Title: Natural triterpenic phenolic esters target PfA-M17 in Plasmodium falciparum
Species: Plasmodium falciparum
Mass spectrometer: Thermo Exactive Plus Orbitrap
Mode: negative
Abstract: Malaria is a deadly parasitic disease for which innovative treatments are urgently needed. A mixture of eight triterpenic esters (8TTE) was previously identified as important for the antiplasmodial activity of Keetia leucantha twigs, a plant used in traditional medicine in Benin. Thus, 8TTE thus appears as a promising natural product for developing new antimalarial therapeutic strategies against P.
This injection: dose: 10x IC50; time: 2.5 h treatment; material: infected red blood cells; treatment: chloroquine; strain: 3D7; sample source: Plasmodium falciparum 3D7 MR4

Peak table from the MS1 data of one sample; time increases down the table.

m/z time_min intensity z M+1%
272.223 15.87 1.9e6 1 16
433.291 15.89 9.5e5 1 22
469.277 15.90 5.6e5 1 23
761.356 15.93 9.7e5 1 34
532.186 15.94 1.0e6 2 59
382.550 15.96 1.2e6 1 6
766.106 15.96 1.1e6 1 26
535.083 15.97 2.3e6 2 41
399.322 15.97 1.2e6 1 25
404.264 15.98 1.6e6 1 24
449.286 16.03 7.5e5 1 22
286.165 16.04 1.3e6 1 16
270.207 16.07 3.3e6 1 17
356.207 16.07 1.1e6 1 20
260.186 16.07 9.1e5 1 15
300.217 16.09 1.2e6 1 16
264.244 16.09 7.7e5 1 17
304.176 16.09 5.6e5 1 16
268.228 16.10 1.3e6 1 17
254.212 16.10 1.3e6 1 16
261.134 16.11 3.4e6 1 13
343.259 16.11 2.3e6 1 20
351.264 16.11 7.5e5 1 24
443.348 16.15 1.3e6 1 26
374.254 16.15 1.2e6 1 22
388.270 16.16 1.4e6 1 23
319.212 16.18 5.3e6 1 18
327.198 16.18 7.1e5 1 16
808.116 16.19 2.8e6 1 27
474.306 16.19 5.6e5 1 25
403.555 16.20 2.4e6 2 28
314.197 16.20 1.7e6 1 17
389.301 16.21 8.2e5 1 22
273.181 16.24 9.6e5 1 15
517.421 16.25 1.4e6 1 31
256.228 16.26 1.2e6 1 16
432.259 16.26 9.8e5 1 22
486.689 16.26 7.6e5 2 39
383.291 16.26 5.8e5 - -
515.405 16.28 8.6e5 1 31
272.150 16.29 6.1e5 1 15
308.126 16.29 5.7e5 1 14
274.165 16.30 5.0e6 1 15
445.698 16.30 7.3e5 2 49
393.288 16.31 1.1e6 1 22
355.296 16.31 5.7e5 1 25
357.312 16.32 4.2e6 1 23
296.186 16.36 9.2e5 1 16
258.170 16.39 3.4e6 1 15
533.416 16.39 1.2e6 1 32
290.197 16.39 1.0e6 1 16
505.349 16.41 8.5e5 1 29
402.249 16.41 5.6e5 1 26
420.259 16.42 5.4e6 1 22
268.227 16.42 3.3e6 1 17
476.369 16.42 2.2e6 1 25
282.147 16.43 4.4e6 1 13
359.124 16.43 2.1e6 1 20
461.286 16.43 1.2e6 1 22
306.191 16.44 1.5e6 1 16
431.275 16.44 1.4e6 1 25
501.334 16.44 5.7e5 1 31
350.218 16.45 8.4e5 1 18
270.243 16.47 1.9e6 1 19
285.254 16.49 6.0e5 1 18
287.197 16.51 5.6e6 1 15
387.286 16.51 1.0e6 1 21
345.275 16.51 6.7e5 1 20
447.307 16.52 1.5e6 1 24
263.152 16.52 1.1e6 1 13
763.361 16.52 7.3e5 1 40
302.160 16.55 6.2e5 1 16
296.222 16.57 6.1e5 1 18
314.197 16.58 1.9e6 1 18
259.166 16.59 2.0e6 1 14
892.403 16.65 2.7e6 1 48
344.243 16.65 5.8e5 1 19
286.202 16.66 7.2e5 1 16
278.175 16.70 9.2e5 1 19
459.307 16.71 2.0e6 - -
425.265 16.74 5.9e5 1 25
547.431 16.75 2.8e6 1 32
528.437 16.75 8.2e5 1 31
513.389 16.75 6.7e5 1 28
272.186 16.76 1.2e6 1 16
302.196 16.76 1.0e6 1 16
432.180 16.76 7.8e5 1 18
457.291 16.77 6.0e5 1 24
512.369 16.78 7.2e5 1 29
545.416 16.79 7.2e5 1 34
289.165 16.80 1.5e6 1 15
343.259 16.81 3.3e6 1 19
465.695 16.82 6.3e5 2 48
335.210 16.87 1.3e6 1 20
260.186 16.87 8.0e5 1 15
299.234 16.87 6.8e5 - -
294.111 16.87 5.6e5 1 14
359.290 16.88 5.2e6 1 20
332.260 16.88 1.1e6 1 17
250.180 16.88 6.5e5 1 16
261.134 16.89 3.4e6 1 13
299.270 16.89 2.0e6 1 10
559.395 16.90 6.4e5 1 31
533.416 16.90 5.8e5 1 28
600.494 16.91 1.2e6 - -
405.281 16.92 5.7e5 1 18
362.271 16.93 6.6e5 - -
284.186 16.95 2.2e6 1 17
601.514 16.95 2.0e6 1 39
286.165 16.96 1.9e6 1 15
314.269 16.96 6.3e5 1 21
445.363 16.97 7.6e5 1 29
459.379 16.98 4.6e6 1 27
401.337 16.98 1.5e6 - -
270.207 16.99 1.1e6 1 19
544.432 16.99 7.6e5 1 32
330.228 16.99 5.4e5 1 18
303.191 17.02 6.8e5 1 15
301.176 17.02 5.6e5 1 16
258.134 17.07 4.9e6 1 13
397.306 17.07 3.2e6 1 24
529.421 17.07 3.1e6 1 31
284.259 17.07 9.7e5 1 19
387.285 17.08 1.8e6 1 21
487.301 17.08 1.1e6 1 26
423.322 17.08 1.1e6 1 27
282.207 17.08 7.8e5 1 17
388.270 17.08 5.9e5 1 23
499.410 17.09 5.0e6 1 29
316.212 17.09 2.6e6 1 17
264.137 17.09 1.6e6 1 13
493.364 17.09 1.3e6 1 28
252.196 17.09 8.7e5 1 18
457.327 17.13 6.7e5 1 27
513.389 17.16 3.3e6 1 31
443.348 17.16 1.7e6 1 27
332.260 17.18 1.8e6 - -
531.400 17.18 7.0e5 1 31
318.191 17.19 6.8e5 1 16
492.380 17.23 5.7e5 1 27
497.395 17.23 1.3e6 1 30
483.416 17.23 9.5e5 1 33
300.217 17.25 7.6e5 1 21
302.160 17.27 1.3e6 1 15
353.280 17.28 1.8e6 - -
256.155 17.29 3.2e6 1 15
290.160 17.29 5.5e5 1 13
420.286 17.31 8.4e5 1 26
425.301 17.32 1.5e6 1 26
441.296 17.33 3.9e6 1 25
529.011 17.33 1.8e6 1 24
371.254 17.33 1.2e6 1 22
425.265 17.34 2.6e6 1 24
427.280 17.34 1.2e6 1 23
512.369 17.34 1.1e6 1 30
767.392 17.34 7.3e5 1 47
908.312 17.34 5.8e5 1 55
318.153 17.34 5.3e5 1 13
552.437 17.35 1.8e6 1 35
459.307 17.35 1.5e6 1 24
339.301 17.36 6.6e5 1 23
399.322 17.37 3.6e6 1 23
545.343 17.37 3.1e6 1 31
260.150 17.38 1.5e6 1 13
260.186 17.38 6.0e5 1 17
332.207 17.39 2.7e6 1 18
392.228 17.39 5.4e5 1 21
422.302 17.40 1.2e6 1 25
368.184 17.40 9.1e5 1 19
491.312 17.40 5.4e5 1 52
375.277 17.41 8.3e5 1 23
345.275 17.41 6.6e5 - -
278.175 17.43 2.0e6 1 18
338.197 17.43 1.8e6 1 20
353.280 17.43 3.8e6 1 21
383.291 17.43 7.2e5 1 24
296.186 17.45 1.7e6 1 16
314.197 17.48 2.9e6 1 17
284.259 17.48 1.4e6 1 19
350.920 17.51 2.4e6 - -
428.312 17.51 9.9e5 1 21
266.212 17.51 8.8e5 1 18
356.207 17.52 7.6e5 1 20
274.202 17.53 4.8e6 1 16
332.261 17.53 2.8e6 1 18
385.306 17.53 1.8e6 1 25
429.369 17.53 1.4e6 1 26
485.431 17.53 1.0e6 1 27
457.400 17.53 7.4e5 1 28
331.264 17.53 6.7e5 1 14
355.223 17.54 6.0e5 1 22
499.411 17.55 4.1e6 1 31
284.186 17.56 3.7e6 1 16
316.212 17.56 3.4e6 1 18
264.137 17.56 8.5e5 1 13
258.170 17.58 2.5e6 1 14
282.243 17.60 1.9e6 1 19
270.207 17.60 1.6e6 1 16
351.264 17.61 1.9e6 1 22
253.155 17.61 8.2e5 1 14
458.275 17.63 6.4e5 1 26
302.160 17.64 8.7e5 1 15
278.116 17.64 8.7e5 1 14
516.389 17.64 7.2e5 1 34
292.176 17.65 2.6e6 1 14
543.400 17.65 1.5e6 1 34
529.421 17.65 1.0e6 1 34
406.278 17.65 7.2e5 1 18
459.379 17.65 5.6e5 1 29
601.515 17.66 8.1e5 1 34
547.432 17.66 7.6e5 1 34
612.652 17.66 7.5e5 2 74
358.259 17.67 6.2e5 1 17
545.416 17.67 6.0e5 1 29
527.405 17.70 3.1e6 1 31
439.281 17.70 1.5e6 1 26
441.333 17.70 1.4e6 1 29
522.353 17.70 7.7e5 1 33
566.452 17.70 6.5e5 1 39
459.307 17.71 1.4e6 1 28
436.317 17.71 8.4e5 1 28
471.342 17.71 7.5e5 1 27
636.494 17.71 5.5e5 1 43
457.327 17.72 2.2e6 1 27
286.165 17.72 1.3e6 1 13
400.233 17.72 8.9e5 1 25
469.327 17.72 8.7e5 1 23
467.311 17.72 6.0e5 1 28
454.327 17.72 6.0e5 1 25
473.322 17.73 3.9e6 - -
288.162 17.73 3.3e6 - -
385.270 17.73 3.2e6 1 22
306.191 17.73 2.6e6 1 16
475.278 17.73 1.9e6 1 29
423.286 17.73 1.8e6 1 31
308.147 17.73 1.7e6 1 13
300.217 17.73 1.1e6 - -
425.301 17.73 8.4e5 1 28
580.432 17.73 8.2e5 1 34
470.322 17.73 8.2e5 1 29
386.254 17.73 7.4e5 1 23
434.302 17.73 6.4e5 1 27
402.249 17.73 5.9e5 1 23
540.364 17.73 5.9e5 1 26
413.351 17.73 5.7e5 - -
424.090 17.74 1.1e6 1 17
262.121 17.74 8.7e5 1 16
513.353 17.74 7.9e5 1 31
287.165 17.74 7.2e5 - -
331.172 17.76 1.2e6 - -
474.325 17.76 1.0e6 1 16
515.332 17.76 9.1e5 1 30
526.385 17.76 8.9e5 1 33
332.169 17.77 3.4e6 - -
441.296 17.77 1.4e6 1 28
525.353 17.77 1.4e6 1 25
495.307 17.77 6.9e5 1 29
564.437 17.77 6.6e5 1 33
497.322 17.77 5.5e5 - -
397.306 17.77 2.3e6 1 26
456.343 17.77 1.9e6 1 26
491.312 17.78 9.1e5 1 26
268.155 17.78 8.6e5 1 16
308.126 17.79 4.1e6 1 15
368.243 17.79 6.2e5 1 20
271.155 17.80 1.8e6 1 17
260.150 17.80 1.6e6 1 13
468.343 17.80 7.5e5 1 30
483.307 17.80 7.0e5 1 26
481.327 17.80 5.5e5 1 27
502.349 17.81 1.3e6 1 26
324.181 17.81 1.0e6 1 17
264.160 17.81 9.6e5 1 19
458.359 17.82 6.7e5 1 26
559.359 17.82 5.8e5 1 33
286.202 17.83 2.4e6 1 17
270.134 17.83 1.1e6 1 15
432.259 17.83 7.7e5 1 23
510.390 17.84 5.5e5 1 30
571.359 17.86 1.6e6 1 30
486.270 17.86 6.7e5 1 25
304.176 17.86 5.4e5 - -
282.207 17.87 1.0e6 1 16
488.286 17.87 6.1e5 1 28
280.191 17.87 5.7e5 1 18
411.322 17.87 5.6e5 1 27
353.280 17.88 3.0e6 1 21
343.259 17.89 3.0e6 1 19
282.243 17.89 1.2e6 1 20
597.411 17.89 1.0e6 1 28
573.411 17.90 1.8e6 1 36
385.306 17.90 1.2e6 - -
255.123 17.91 2.1e6 1 15
533.416 17.92 1.3e6 1 34
406.278 17.92 9.8e5 1 19
599.463 17.92 8.5e5 1 32
362.271 17.92 8.3e5 1 18
547.431 17.92 7.9e5 1 36
601.515 17.92 7.8e5 1 43
529.421 17.93 1.8e6 - -
459.379 17.93 5.5e5 1 25
351.032 17.93 7.1e5 1 24
499.447 17.93 6.8e5 1 31
517.421 17.94 5.3e6 1 28
557.415 17.94 2.8e6 1 29
585.519 17.94 2.6e6 1 32
541.348 17.94 1.9e6 1 30
284.269 17.94 1.5e6 - -
515.296 17.94 1.4e6 1 30
509.431 17.94 1.0e6 1 35
475.301 17.94 8.1e5 1 31
460.363 17.94 7.6e5 1 29
584.499 17.94 6.6e5 1 37
254.176 17.94 5.3e5 - -
511.410 17.95 3.6e6 1 33
543.400 17.95 1.7e6 1 31
289.164 17.95 1.4e6 - -
266.175 17.96 5.1e6 1 17
366.261 17.96 1.4e6 1 20
487.301 17.96 7.3e5 - -
285.253 17.96 6.7e5 - -
496.400 17.96 6.2e5 1 27
348.163 17.96 6.0e5 - -
326.233 17.96 5.5e5 - -
485.286 17.97 4.5e6 1 30
514.410 17.97 1.9e6 1 34
353.048 17.97 1.8e6 1 20
344.280 17.97 1.8e6 - -
301.212 17.97 1.3e6 1 14
526.457 17.97 1.1e6 1 36
320.235 17.97 9.0e5 - -
591.506 17.97 8.8e5 1 34
583.468 17.97 6.1e5 - -
530.424 17.97 5.6e5 - -
527.405 17.98 4.9e6 1 31
443.384 17.98 3.6e6 1 29
497.431 17.98 3.6e6 1 31
514.457 17.98 2.8e6 1 36
390.283 17.98 2.3e6 - -
531.436 17.98 1.9e6 1 34
285.257 17.98 1.3e6 - -
389.287 17.98 1.0e6 1 21
344.207 17.98 1.0e6 1 17
483.306 17.98 9.6e5 1 24
568.504 17.98 8.7e5 - -
528.436 17.98 8.6e5 1 39
499.410 17.98 8.2e5 1 31
555.436 17.98 7.5e5 1 38
500.333 17.98 6.7e5 1 29
486.317 17.98 6.5e5 - -
458.348 17.98 6.3e5 - -
399.358 17.99 1.6e6 1 21
384.238 17.99 1.5e6 1 22
282.171 17.99 1.3e6 1 16
653.557 17.99 1.1e6 1 41
489.317 17.99 7.1e5 1 32
360.238 17.99 6.1e5 1 24
289.212 18.00 3.8e6 1 16
542.452 18.00 3.0e6 1 30
501.317 18.00 7.0e5 1 30
302.160 18.00 6.3e5 - -
252.196 18.00 5.4e5 - -
543.436 18.01 1.6e6 1 34
453.441 18.01 7.6e5 1 28
357.239 18.01 6.0e5 1 21
428.312 18.02 5.6e6 1 23
317.207 18.02 5.2e6 1 17
485.322 18.02 3.4e6 1 27
466.291 18.02 2.9e6 1 25
511.337 18.02 1.2e6 1 28
340.248 18.02 7.0e5 - -
527.441 18.03 2.8e6 1 31
257.186 18.03 2.0e6 1 14
318.191 18.03 1.3e6 1 20
268.191 18.05 4.8e6 1 17
312.181 18.05 4.8e6 1 18
356.243 18.05 3.5e6 1 19
553.457 18.05 2.9e6 1 34
466.327 18.05 2.1e6 1 30
485.358 18.05 1.7e6 1 28
508.411 18.05 1.5e6 1 35
511.374 18.05 1.0e6 1 31
447.297 18.05 8.0e5 1 35
278.152 18.05 5.5e5 - -
345.239 18.05 5.4e5 - -
471.343 18.06 5.3e6 1 28
328.212 18.06 3.5e6 1 19
401.337 18.06 7.7e5 - -
492.416 18.06 7.4e5 1 37
316.212 18.07 4.7e6 1 18
565.457 18.07 2.1e6 1 33
274.165 18.07 1.5e6 1 15
264.136 18.07 1.5e6 1 14
457.327 18.07 1.2e6 1 27
452.312 18.07 7.9e5 - -
523.374 18.07 6.7e5 1 21
582.411 18.07 6.3e5 1 42
395.290 18.07 2.7e6 1 24
331.223 18.07 6.3e5 - -
388.270 18.07 6.1e5 - -
